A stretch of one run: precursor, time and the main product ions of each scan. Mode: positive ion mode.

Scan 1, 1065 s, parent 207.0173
│ m/z │ intensity │
│ 74.937 │ 2 │
│ 115.964 │ 100 │
│ 116.972 │ 4 │
│ 133.975 │ 42 │
│ 138.980 │ 2 │
│ 142.975 │ 3 │
│ 155.996 │ 1 │
│ 156.991 │ 5 │
│ 158.011 │ 3 │
│ 165.991 │ 13 │
│ 184.002 │ 34 │

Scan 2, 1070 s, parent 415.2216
│ m/z │ intensity │
│ 94.076 │ 1 │
│ 145.025 │ 1 │
│ 176.992 │ 13 │
│ 189.017 │ 2 │
│ 190.020 │ 2 │
│ 302.145 │ 3 │
│ 303.147 │ 5 │
│ 326.238 │ 1 │
│ 348.241 │ 1 │
│ 415.221 │ 100 │

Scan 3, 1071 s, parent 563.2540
│ m/z │ intensity │
│ 142.939 │ 100 │
│ 146.130 │ 1 │
│ 160.949 │ 2 │
│ 527.274 │ 9 │
│ 563.247 │ 2 │

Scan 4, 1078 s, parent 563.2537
│ m/z │ intensity │
│ 142.939 │ 100 │
│ 160.949 │ 1 │
│ 527.276 │ 10 │
│ 563.254 │ 2 │

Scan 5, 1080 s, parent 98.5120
│ m/z │ intensity │
│ 53.969 │ 2 │
│ 55.935 │ 6 │
│ 56.943 │ 25 │
│ 56.965 │ 6 │
│ 57.935 │ 100 │
│ 72.937 │ 40 │
│ 90.948 │ 23 │
│ 92.081 │ 3 │

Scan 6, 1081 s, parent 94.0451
│ m/z │ intensity │
│ 58.998 │ 2 │
│ 60.022 │ 1 │
│ 62.024 │ 3 │
│ 71.029 │ 100 │
│ 77.008 │ 2 │
│ 80.034 │ 41 │
│ 92.053 │ 6 │

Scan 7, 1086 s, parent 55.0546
│ m/z │ intensity │
│ 51.023 │ 2 │
│ 53.003 │ 18 │
│ 53.039 │ 38 │
│ 55.055 │ 100 │

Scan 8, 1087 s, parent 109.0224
│ m/z │ intensity │
│ 65.992 │ 1 │
│ 67.054 │ 4 │
│ 67.935 │ 10 │
│ 70.942 │ 3 │
│ 71.940 │ 2 │
│ 74.998 │ 4 │
│ 77.001 │ 5 │
│ 81.070 │ 1 │
│ 84.003 │ 3 │
│ 86.006 │ 100 │
│ 87.004 │ 2 │
│ 88.952 │ 3 │
│ 95.012 │ 24 │
│ 106.963 │ 1 │
│ 107.030 │ 2 │

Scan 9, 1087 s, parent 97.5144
│ m/z │ intensity │
│ 55.935 │ 24 │
│ 56.050 │ 1 │
│ 56.943 │ 78 │
│ 56.965 │ 86 │
│ 70.065 │ 2 │
│ 72.937 │ 100 │
│ 74.953 │ 2 │
│ 74.975 │ 1 │
│ 86.006 │ 6 │
│ 90.948 │ 43 │
│ 95.012 │ 1 │

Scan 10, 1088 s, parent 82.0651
│ m/z │ intensity │
│ 53.003 │ 4 │
│ 55.018 │ 2 │
│ 55.038 │ 3 │
│ 56.965 │ 100 │
│ 58.998 │ 6 │
│ 62.024 │ 1 │
│ 71.029 │ 32 │
│ 77.008 │ 6 │
│ 77.017 │ 2 │
│ 80.034 │ 16 │
│ 80.057 │ 3 │
│ 82.065 │ 5 │

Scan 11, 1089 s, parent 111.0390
│ m/z │ intensity │
│ 57.935 │ 3 │
│ 69.934 │ 1 │
│ 72.937 │ 2 │
│ 74.938 │ 1 │
│ 78.999 │ 2 │
│ 87.004 │ 19 │
│ 88.004 │ 65 │
│ 90.948 │ 1 │
│ 96.010 │ 5 │
│ 97.010 │ 100 │
│ 106.015 │ 14 │
│ 109.028 │ 3 │

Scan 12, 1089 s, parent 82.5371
│ m/z │ intensity │
│ 53.003 │ 10 │
│ 55.037 │ 5 │
│ 55.055 │ 36 │
│ 56.050 │ 4 │
│ 56.965 │ 17 │
│ 58.998 │ 20 │
│ 59.050 │ 5 │
│ 60.022 │ 10 │
│ 62.024 │ 4 │
│ 69.027 │ 7 │
│ 71.029 │ 100 │
│ 77.008 │ 13 │
│ 79.935 │ 4 │
│ 80.034 │ 55 │

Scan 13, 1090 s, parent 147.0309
│ m/z │ intensity │
│ 55.935 │ 3 │
│ 64.927 │ 4 │
│ 88.968 │ 3 │
│ 97.008 │ 4 │
│ 105.954 │ 1 │
│ 122.019 │ 4 │
│ 123.964 │ 26 │
│ 124.015 │ 100 │
│ 128.951 │ 15 │
│ 142.026 │ 17 │
│ 147.031 │ 5 │

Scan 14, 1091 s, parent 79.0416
│ m/z │ intensity │
│ 50.015 │ 1 │
│ 51.023 │ 1 │
│ 52.019 │ 2 │
│ 52.031 │ 10 │
│ 53.003 │ 52 │
│ 53.039 │ 1 │
│ 53.998 │ 2 │
│ 54.010 │ 2 │
│ 55.018 │ 16 │
│ 56.965 │ 14 │
│ 57.935 │ 1 │
│ 64.018 │ 2 │
│ 67.510 │ 3 │
│ 71.013 │ 2 │
│ 72.937 │ 1 │
│ 73.028 │ 1 │
│ 76.515 │ 4 │
│ 79.042 │ 100 │

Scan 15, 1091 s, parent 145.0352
│ m/z │ intensity │
│ 62.929 │ 7 │
│ 71.049 │ 3 │
│ 78.997 │ 1 │
│ 81.034 │ 1 │
│ 97.008 │ 6 │
│ 99.044 │ 13 │
│ 100.112 │ 2 │
│ 103.955 │ 3 │
│ 104.008 │ 2 │
│ 121.966 │ 48 │
│ 122.019 │ 100 │
│ 127.039 │ 3 │
│ 145.037 │ 2 │

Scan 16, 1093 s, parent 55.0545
│ m/z │ intensity │
│ 51.023 │ 1 │
│ 52.649 │ 1 │
│ 53.003 │ 16 │
│ 53.039 │ 36 │
│ 55.055 │ 100 │

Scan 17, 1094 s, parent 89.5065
│ m/z │ intensity │
│ 55.935 │ 8 │
│ 68.993 │ 1 │
│ 71.929 │ 6 │
│ 72.044 │ 1 │
│ 72.081 │ 4 │
│ 72.937 │ 45 │
│ 73.937 │ 1 │
│ 74.998 │ 1 │
│ 77.999 │ 7 │
│ 84.081 │ 1 │
│ 87.004 │ 100 │

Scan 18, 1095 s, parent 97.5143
│ m/z │ intensity │
│ 55.935 │ 22 │
│ 56.943 │ 61 │
│ 56.965 │ 100 │
│ 70.065 │ 2 │
│ 72.937 │ 91 │
│ 74.953 │ 1 │
│ 74.975 │ 1 │
│ 86.006 │ 7 │
│ 90.948 │ 44 │
│ 95.012 │ 1 │

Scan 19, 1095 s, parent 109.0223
│ m/z │ intensity │
│ 51.940 │ 1 │
│ 67.054 │ 9 │
│ 67.935 │ 17 │
│ 70.942 │ 3 │
│ 74.998 │ 2 │
│ 77.001 │ 5 │
│ 81.070 │ 3 │
│ 86.006 │ 100 │
│ 87.004 │ 3 │
│ 88.952 │ 4 │
│ 95.012 │ 22 │
│ 106.963 │ 2 │
│ 107.030 │ 2 │

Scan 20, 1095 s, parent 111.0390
│ m/z │ intensity │
│ 56.965 │ 2 │
│ 57.935 │ 2 │
│ 69.070 │ 1 │
│ 69.934 │ 2 │
│ 77.999 │ 1 │
│ 78.999 │ 3 │
│ 84.946 │ 1 │
│ 87.004 │ 20 │
│ 88.004 │ 85 │
│ 89.006 │ 1 │
│ 90.948 │ 1 │
│ 95.012 │ 1 │
│ 96.009 │ 6 │
│ 97.010 │ 100 │
│ 102.956 │ 1 │
│ 106.015 │ 10 │
│ 108.958 │ 2 │
│ 109.028 │ 3 │

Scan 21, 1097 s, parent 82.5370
│ m/z │ intensity │
│ 51.986 │ 2 │
│ 55.037 │ 3 │
│ 55.055 │ 18 │
│ 56.965 │ 9 │
│ 58.961 │ 2 │
│ 58.998 │ 10 │
│ 60.022 │ 4 │
│ 60.045 │ 2 │
│ 62.024 │ 3 │
│ 69.027 │ 4 │
│ 71.029 │ 100 │
│ 73.065 │ 3 │
│ 74.097 │ 3 │
│ 76.967 │ 2 │
│ 77.008 │ 10 │
│ 78.009 │ 4 │
│ 80.034 │ 45 │

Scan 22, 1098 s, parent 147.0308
│ m/z │ intensity │
│ 55.935 │ 5 │
│ 64.927 │ 4 │
│ 70.958 │ 1 │
│ 88.968 │ 5 │
│ 97.007 │ 4 │
│ 105.954 │ 1 │
│ 106.979 │ 1 │
│ 122.019 │ 4 │
│ 123.964 │ 30 │
│ 124.015 │ 100 │
│ 128.951 │ 26 │
│ 142.025 │ 16 │
│ 147.031 │ 6 │

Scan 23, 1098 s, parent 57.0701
│ m/z │ intensity │
│ 53.002 │ 100 │

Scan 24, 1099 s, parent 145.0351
│ m/z │ intensity │
│ 62.929 │ 6 │
│ 71.049 │ 3 │
│ 78.997 │ 1 │
│ 97.008 │ 7 │
│ 99.003 │ 1 │
│ 99.044 │ 10 │
│ 103.955 │ 2 │
│ 104.008 │ 2 │
│ 121.966 │ 40 │
│ 122.019 │ 100 │
│ 126.956 │ 1 │
│ 127.039 │ 3 │
│ 145.037 │ 2 │

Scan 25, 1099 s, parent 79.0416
│ m/z │ intensity │
│ 50.016 │ 1 │
│ 51.023 │ 1 │
│ 52.019 │ 1 │
│ 52.031 │ 9 │
│ 53.003 │ 49 │
│ 53.039 │ 1 │
│ 53.998 │ 2 │
│ 54.010 │ 2 │
│ 55.018 │ 16 │
│ 56.965 │ 19 │
│ 64.018 │ 1 │
│ 67.510 │ 5 │
│ 71.013 │ 3 │
│ 72.937 │ 1 │
│ 73.029 │ 1 │
│ 76.515 │ 6 │
│ 79.042 │ 100 │

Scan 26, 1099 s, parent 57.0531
│ m/z │ intensity │
│ 53.003 │ 1 │
│ 57.053 │ 100 │

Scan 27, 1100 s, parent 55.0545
│ m/z │ intensity │
│ 51.023 │ 2 │
│ 53.003 │ 18 │
│ 53.039 │ 35 │
│ 55.055 │ 100 │

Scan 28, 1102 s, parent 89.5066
│ m/z │ intensity │
│ 55.935 │ 9 │
│ 68.952 │ 1 │
│ 70.958 │ 1 │
│ 71.929 │ 9 │
│ 72.044 │ 2 │
│ 72.081 │ 7 │
│ 72.937 │ 41 │
│ 77.999 │ 4 │
│ 87.004 │ 100 │

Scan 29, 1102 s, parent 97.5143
│ m/z │ intensity │
│ 55.935 │ 23 │
│ 56.943 │ 53 │
│ 56.965 │ 100 │
│ 70.065 │ 1 │
│ 72.937 │ 74 │
│ 74.975 │ 2 │
│ 86.006 │ 5 │
│ 90.948 │ 36 │

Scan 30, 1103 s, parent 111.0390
│ m/z │ intensity │
│ 51.940 │ 1 │
│ 55.055 │ 2 │
│ 56.965 │ 2 │
│ 57.935 │ 3 │
│ 69.070 │ 1 │
│ 69.934 │ 4 │
│ 70.942 │ 1 │
│ 71.929 │ 2 │
│ 78.999 │ 3 │
│ 83.061 │ 2 │
│ 87.004 │ 15 │
│ 88.004 │ 82 │
│ 96.009 │ 3 │
│ 97.010 │ 100 │
│ 99.013 │ 1 │
│ 106.015 │ 13 │
│ 108.958 │ 1 │
│ 109.028 │ 5 │

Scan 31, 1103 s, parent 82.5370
│ m/z │ intensity │
│ 53.003 │ 3 │
│ 55.055 │ 18 │
│ 56.050 │ 2 │
│ 56.965 │ 7 │
│ 58.998 │ 7 │
│ 59.999 │ 3 │
│ 60.022 │ 5 │
│ 62.024 │ 3 │
│ 64.043 │ 2 │
│ 71.029 │ 100 │
│ 77.009 │ 13 │
│ 77.012 │ 2 │
│ 78.009 │ 3 │
│ 80.034 │ 46 │
│ 80.058 │ 3 │

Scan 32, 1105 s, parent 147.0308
│ m/z │ intensity │
│ 55.935 │ 8 │
│ 64.927 │ 5 │
│ 70.958 │ 2 │
│ 88.968 │ 6 │
│ 97.008 │ 3 │
│ 105.954 │ 2 │
│ 106.979 │ 2 │
│ 122.019 │ 5 │
│ 123.964 │ 35 │
│ 124.015 │ 100 │
│ 128.951 │ 38 │
│ 128.971 │ 1 │
│ 142.025 │ 19 │
│ 147.031 │ 5 │

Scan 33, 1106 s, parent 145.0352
│ m/z │ intensity │
│ 62.929 │ 6 │
│ 71.049 │ 3 │
│ 81.034 │ 1 │
│ 97.008 │ 6 │
│ 99.044 │ 12 │
│ 103.955 │ 2 │
│ 104.008 │ 2 │
│ 121.966 │ 36 │
│ 122.019 │ 100 │
│ 126.955 │ 1 │
│ 127.039 │ 4 │
│ 145.036 │ 2 │

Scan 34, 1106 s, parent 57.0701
│ m/z │ intensity │
│ 53.003 │ 100 │

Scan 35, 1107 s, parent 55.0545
│ m/z │ intensity │
│ 50.513 │ 1 │
│ 51.023 │ 2 │
│ 53.003 │ 19 │
│ 53.039 │ 42 │
│ 55.055 │ 100 │

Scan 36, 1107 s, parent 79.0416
│ m/z │ intensity │
│ 50.015 │ 1 │
│ 51.023 │ 1 │
│ 52.031 │ 9 │
│ 53.003 │ 53 │
│ 53.039 │ 1 │
│ 53.998 │ 2 │
│ 54.010 │ 2 │
│ 55.018 │ 16 │
│ 56.965 │ 31 │
│ 57.935 │ 1 │
│ 64.018 │ 1 │
│ 67.510 │ 8 │
│ 71.013 │ 2 │
│ 74.938 │ 2 │
│ 76.515 │ 9 │
│ 79.042 │ 100 │

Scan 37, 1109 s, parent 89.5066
│ m/z │ intensity │
│ 55.935 │ 12 │
│ 68.952 │ 2 │
│ 70.958 │ 1 │
│ 71.049 │ 1 │
│ 71.929 │ 12 │
│ 72.044 │ 3 │
│ 72.081 │ 9 │
│ 72.937 │ 48 │
│ 74.998 │ 2 │
│ 77.998 │ 5 │
│ 87.004 │ 100 │
│ 88.006 │ 1 │

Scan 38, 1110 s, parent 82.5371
│ m/z │ intensity │
│ 55.055 │ 19 │
│ 56.965 │ 7 │
│ 58.998 │ 13 │
│ 59.999 │ 2 │
│ 60.022 │ 7 │
│ 62.024 │ 3 │
│ 71.029 │ 100 │
│ 74.054 │ 2 │
│ 77.008 │ 10 │
│ 78.009 │ 3 │
│ 80.034 │ 43 │
│ 80.058 │ 3 │

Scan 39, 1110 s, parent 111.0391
│ m/z │ intensity │
│ 55.055 │ 3 │
│ 56.965 │ 2 │
│ 57.935 │ 3 │
│ 69.070 │ 3 │
│ 69.934 │ 3 │
│ 71.929 │ 3 │
│ 77.013 │ 2 │
│ 78.998 │ 3 │
│ 79.018 │ 2 │
│ 83.049 │ 3 │
│ 83.060 │ 1 │
│ 87.004 │ 16 │
│ 88.004 │ 92 │
│ 91.076 │ 1 │
│ 96.009 │ 4 │
│ 97.010 │ 100 │
│ 106.015 │ 12 │
│ 109.028 │ 6 │

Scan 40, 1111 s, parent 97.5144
│ m/z │ intensity │
│ 55.935 │ 22 │
│ 56.943 │ 45 │
│ 56.965 │ 100 │
│ 70.065 │ 2 │
│ 72.937 │ 60 │
│ 74.975 │ 2 │
│ 86.006 │ 4 │
│ 90.948 │ 27 │

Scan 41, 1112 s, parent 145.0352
│ m/z │ intensity │
│ 62.929 │ 5 │
│ 71.049 │ 3 │
│ 78.997 │ 1 │
│ 81.033 │ 1 │
│ 97.008 │ 7 │
│ 99.044 │ 13 │
│ 103.955 │ 2 │
│ 104.008 │ 1 │
│ 121.966 │ 32 │
│ 122.019 │ 100 │
│ 126.955 │ 2 │
│ 127.039 │ 3 │
│ 140.030 │ 1 │
│ 145.035 │ 2 │

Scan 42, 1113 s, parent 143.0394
│ m/z │ intensity │
│ 56.942 │ 3 │
│ 72.937 │ 8 │
│ 73.937 │ 6 │
│ 78.997 │ 3 │
│ 90.948 │ 6 │
│ 91.948 │ 3 │
│ 97.008 │ 19 │
│ 102.013 │ 4 │
│ 102.022 │ 2 │
│ 113.964 │ 4 │
│ 114.966 │ 9 │
│ 117.966 │ 4 │
│ 118.967 │ 4 │
│ 119.968 │ 5 │
│ 120.024 │ 100 │
│ 125.023 │ 2 │
│ 131.974 │ 3 │
│ 132.976 │ 6 │

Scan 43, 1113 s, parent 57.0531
│ m/z │ intensity │
│ 53.003 │ 2 │
│ 57.053 │ 100 │

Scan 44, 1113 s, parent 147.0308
│ m/z │ intensity │
│ 55.935 │ 10 │
│ 64.927 │ 5 │
│ 70.958 │ 3 │
│ 88.968 │ 10 │
│ 90.948 │ 1 │
│ 97.008 │ 3 │
│ 105.954 │ 3 │
│ 106.979 │ 2 │
│ 122.019 │ 4 │
│ 123.964 │ 36 │
│ 124.015 │ 100 │
│ 128.951 │ 51 │
│ 128.971 │ 2 │
│ 142.025 │ 17 │
│ 147.031 │ 6 │

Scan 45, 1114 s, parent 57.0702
│ m/z │ intensity │
│ 53.003 │ 100 │

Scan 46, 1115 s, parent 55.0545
│ m/z │ intensity │
│ 51.023 │ 1 │
│ 53.003 │ 16 │
│ 53.039 │ 38 │
│ 55.055 │ 100 │

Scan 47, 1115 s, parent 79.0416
│ m/z │ intensity │
│ 50.016 │ 2 │
│ 51.023 │ 2 │
│ 52.031 │ 9 │
│ 53.003 │ 50 │
│ 53.998 │ 2 │
│ 54.010 │ 3 │
│ 55.018 │ 15 │
│ 56.965 │ 41 │
│ 57.935 │ 1 │
│ 58.505 │ 2 │
│ 64.018 │ 1 │
│ 67.510 │ 8 │
│ 68.007 │ 1 │
│ 71.013 │ 2 │
│ 72.937 │ 1 │
│ 74.975 │ 1 │
│ 76.515 │ 12 │
│ 79.042 │ 100 │

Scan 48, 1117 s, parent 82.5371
│ m/z │ intensity │
│ 53.002 │ 3 │
│ 55.055 │ 16 │
│ 56.016 │ 2 │
│ 56.965 │ 5 │
│ 58.998 │ 15 │
│ 60.022 │ 7 │
│ 69.027 │ 4 │
│ 71.029 │ 100 │
│ 77.008 │ 9 │
│ 78.009 │ 2 │
│ 80.034 │ 47 │

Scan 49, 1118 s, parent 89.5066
│ m/z │ intensity │
│ 55.935 │ 10 │
│ 68.952 │ 4 │
│ 70.065 │ 1 │
│ 71.929 │ 16 │
│ 72.044 │ 3 │
│ 72.081 │ 13 │
│ 72.937 │ 38 │
│ 74.998 │ 1 │
│ 77.999 │ 4 │
│ 87.004 │ 100 │

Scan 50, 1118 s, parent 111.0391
│ m/z │ intensity │
│ 55.055 │ 3 │
│ 56.965 │ 3 │
│ 57.935 │ 2 │
│ 67.935 │ 2 │
│ 69.934 │ 7 │
│ 70.942 │ 2 │
│ 71.929 │ 2 │
│ 77.013 │ 2 │
│ 78.999 │ 3 │
│ 79.018 │ 4 │
│ 87.004 │ 12 │
│ 88.004 │ 83 │
│ 96.009 │ 6 │
│ 97.010 │ 100 │
│ 102.957 │ 3 │
│ 106.004 │ 2 │
│ 106.015 │ 10 │
│ 109.028 │ 7 │

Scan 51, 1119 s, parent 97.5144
│ m/z │ intensity │
│ 55.935 │ 20 │
│ 56.943 │ 42 │
│ 56.965 │ 100 │
│ 70.065 │ 2 │
│ 72.937 │ 58 │
│ 74.975 │ 1 │
│ 86.006 │ 4 │
│ 90.948 │ 28 │

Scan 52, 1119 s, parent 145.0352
│ m/z │ intensity │
│ 62.929 │ 5 │
│ 71.049 │ 5 │
│ 81.033 │ 1 │
│ 85.028 │ 1 │
│ 97.008 │ 5 │
│ 99.044 │ 16 │
│ 103.956 │ 2 │
│ 104.008 │ 1 │
│ 116.966 │ 1 │
│ 121.966 │ 34 │
│ 122.019 │ 100 │
│ 126.955 │ 2 │
│ 127.039 │ 5 │
│ 145.036 │ 2 │

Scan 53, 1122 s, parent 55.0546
│ m/z │ intensity │
│ 51.023 │ 2 │
│ 53.003 │ 16 │
│ 53.039 │ 34 │
│ 55.055 │ 100 │

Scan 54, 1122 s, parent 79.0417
│ m/z │ intensity │
│ 50.016 │ 1 │
│ 51.023 │ 1 │
│ 52.019 │ 1 │
│ 52.031 │ 8 │
│ 53.003 │ 49 │
│ 53.039 │ 2 │
│ 53.998 │ 1 │
│ 54.010 │ 2 │
│ 55.018 │ 15 │
│ 56.965 │ 56 │
│ 58.505 │ 1 │
│ 58.949 │ 1 │
│ 64.018 │ 1 │
│ 65.009 │ 1 │
│ 67.510 │ 13 │
│ 71.013 │ 2 │
│ 76.515 │ 16 │
│ 79.042 │ 100 │

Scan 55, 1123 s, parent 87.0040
│ m/z │ intensity │
│ 55.935 │ 9 │
│ 59.049 │ 4 │
│ 69.033 │ 2 │
│ 69.070 │ 26 │
│ 70.065 │ 4 │
│ 71.929 │ 4 │
│ 72.044 │ 3 │
│ 72.937 │ 100 │
│ 87.004 │ 48 │

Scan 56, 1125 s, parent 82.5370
│ m/z │ intensity │
│ 53.003 │ 2 │
│ 55.055 │ 16 │
│ 56.050 │ 2 │
│ 56.965 │ 3 │
│ 58.998 │ 15 │
│ 59.999 │ 3 │
│ 60.022 │ 5 │
│ 62.024 │ 4 │
│ 69.027 │ 3 │
│ 71.029 │ 100 │
│ 77.008 │ 10 │
│ 80.034 │ 57 │

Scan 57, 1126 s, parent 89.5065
│ m/z │ intensity │
│ 55.935 │ 13 │
│ 55.937 │ 2 │
│ 70.958 │ 4 │
│ 71.069 │ 6 │
│ 71.929 │ 35 │
│ 72.044 │ 4 │
│ 72.081 │ 28 │
│ 72.937 │ 57 │
│ 77.999 │ 4 │
│ 87.004 │ 100 │

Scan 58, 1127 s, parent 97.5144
│ m/z │ intensity │
│ 55.055 │ 1 │
│ 55.935 │ 26 │
│ 56.943 │ 52 │
│ 56.965 │ 100 │
│ 69.034 │ 1 │
│ 70.065 │ 3 │
│ 72.937 │ 76 │
│ 73.945 │ 1 │
│ 74.953 │ 1 │
│ 74.975 │ 2 │
│ 86.006 │ 3 │
│ 90.948 │ 38 │

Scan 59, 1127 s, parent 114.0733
│ m/z │ intensity │
│ 72.937 │ 100 │
│ 73.047 │ 2 │
│ 90.948 │ 45 │
│ 91.057 │ 5 │
│ 108.958 │ 7 │

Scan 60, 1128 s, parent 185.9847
│ m/z │ intensity │
│ 72.937 │ 33 │
│ 85.028 │ 100 │
│ 90.948 │ 31 │
│ 92.081 │ 48 │
│ 106.065 │ 34 │
│ 113.964 │ 32 │
│ 114.055 │ 97 │
│ 126.055 │ 94 │
│ 131.975 │ 54 │
│ 141.958 │ 43 │
│ 159.968 │ 45 │

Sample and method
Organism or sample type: Homo sapiens
Method: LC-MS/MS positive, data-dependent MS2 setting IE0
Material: plasma
Data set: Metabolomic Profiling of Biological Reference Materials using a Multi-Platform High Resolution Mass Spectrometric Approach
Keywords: Metabolomics, Biofluid
